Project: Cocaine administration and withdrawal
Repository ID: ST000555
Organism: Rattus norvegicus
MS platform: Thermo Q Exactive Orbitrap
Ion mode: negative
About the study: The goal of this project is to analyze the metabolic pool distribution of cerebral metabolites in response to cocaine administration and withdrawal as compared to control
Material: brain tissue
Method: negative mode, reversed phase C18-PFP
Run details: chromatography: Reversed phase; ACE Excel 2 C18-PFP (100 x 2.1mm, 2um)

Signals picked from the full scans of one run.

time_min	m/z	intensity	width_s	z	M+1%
5.23	691.0	6.8e3	3	-	-
5.23	477.3	6.7e3	13	-	-
5.23	849.4	6.5e3	6	-	-
5.23	858.5	6.2e3	3	-	-
5.23	135.0	5.9e3	4	-	-
5.23	663.0	3.8e4	4	-	-
5.23	435.3	2.9e4	2	-	-
5.23	664.3	2.7e4	3	-	-
5.23	685.4	2.1e4	2	-	-
5.23	340.4	2.1e4	3	-	-
5.23	864.6	2.1e4	3	-	-
5.23	451.0	2.0e4	3	1	47
5.23	516.4	1.9e4	3	-	-
5.23	605.0	1.9e4	3	-	-
5.23	581.0	1.9e4	2	-	-
5.23	479.3	1.6e4	2	-	-
5.23	567.2	1.5e4	5	-	-
5.23	517.9	1.3e4	2	-	-
5.23	839.2	1.3e4	3	1	46
5.23	944.0	1.3e4	2	-	-
5.23	173.1	1.3e4	2	-	-
5.23	924.2	1.3e4	2	1	74
5.23	205.2	1.3e4	3	-	-
5.23	969.2	1.1e4	2	-	-
5.23	270.5	1.0e4	3	-	-
5.23	177.2	9.6e3	4	-	-
5.23	655.4	9.4e3	4	-	-
5.23	666.6	9.3e3	4	-	-
5.23	444.3	9.3e3	3	-	-
5.23	410.4	8.0e3	8	-	-
5.23	486.3	7.7e3	2	-	-
5.23	554.5	7.1e3	4	-	-
5.23	744.7	6.4e3	6	-	-
5.23	758.6	6.3e3	2	-	-
5.23	635.7	5.9e3	3	-	-
5.24	939.0	2.9e4	2	1	44
5.24	415.1	2.6e4	7	-	-
5.24	960.0	2.3e4	2	-	-
5.24	630.7	2.0e4	2	1	50
5.24	485.6	1.8e4	2	-	-
5.24	443.3	1.7e4	2	-	-
5.24	457.5	1.6e4	3	-	-
5.24	749.6	1.5e4	2	-	-
5.24	546.4	1.5e4	3	-	-
5.24	819.4	1.4e4	3	-	-
5.24	972.5	1.4e4	5	-	-
5.24	522.6	1.3e4	2	-	-
5.24	864.2	1.1e4	2	-	-
5.24	361.3	1.1e4	5	-	-
5.24	984.4	1.1e4	3	-	-
5.24	409.3	1.1e4	3	-	-
5.24	589.5	1.1e4	3	-	-
5.24	879.3	9.9e3	3	-	-
5.24	614.0	9.0e3	2	-	-
5.24	654.4	9.0e3	2	-	-
5.24	707.3	8.5e3	2	-	-
5.24	678.3	7.6e3	4	-	-
5.24	246.1	6.0e3	3	-	-
5.25	238.3	2.3e4	2	-	-
5.25	425.2	2.0e4	4	-	-
5.25	916.3	1.8e4	5	-	-
5.25	258.2	1.8e4	2	-	-
5.25	481.2	1.7e4	3	-	-
5.25	449.0	1.6e4	2	-	-
5.25	610.2	1.2e4	2	-	-
5.25	328.2	1.2e4	2	-	-
5.25	697.3	1.2e4	3	-	-
5.25	730.5	1.2e4	2	-	-
5.25	981.8	1.1e4	4	-	-
5.25	586.2	1.1e4	2	-	-
5.25	366.0	1.1e4	3	-	-
5.25	732.0	1.0e4	3	-	-
5.25	899.2	9.6e3	3	-	-
5.25	880.6	9.0e3	3	-	-
5.25	834.4	8.3e3	4	-	-
5.25	658.9	8.0e3	3	-	-
5.25	165.2	8.0e3	5	-	-
5.25	679.5	7.6e3	5	-	-
5.25	675.2	6.8e3	3	-	-
5.25	385.1	3.8e4	3	-	-
5.25	426.2	2.6e4	4	-	-
5.25	416.6	1.3e4	4	-	-
5.25	341.3	1.2e4	4	-	-
5.25	847.7	1.2e4	3	-	-
5.25	521.3	1.0e4	3	-	-
5.25	997.0	1.0e4	2	-	-
5.25	801.1	8.6e3	3	-	-
5.25	924.8	8.6e3	3	-	-
5.25	804.1	8.2e3	4	-	-
5.25	692.2	8.2e3	2	-	-
5.25	609.3	6.8e3	3	-	-
5.25	711.5	5.8e3	4	-	-
5.25	488.3	5.8e3	4	-	-
5.26	397.5	3.4e4	3	-	-
5.26	234.3	1.9e4	1	-	-
5.26	89.0	1.8e4	3	-	-
5.26	564.6	1.6e4	3	-	-
5.26	473.3	1.6e4	5	-	-
5.26	472.4	1.5e4	3	-	-
5.26	419.2	1.4e4	3	-	-
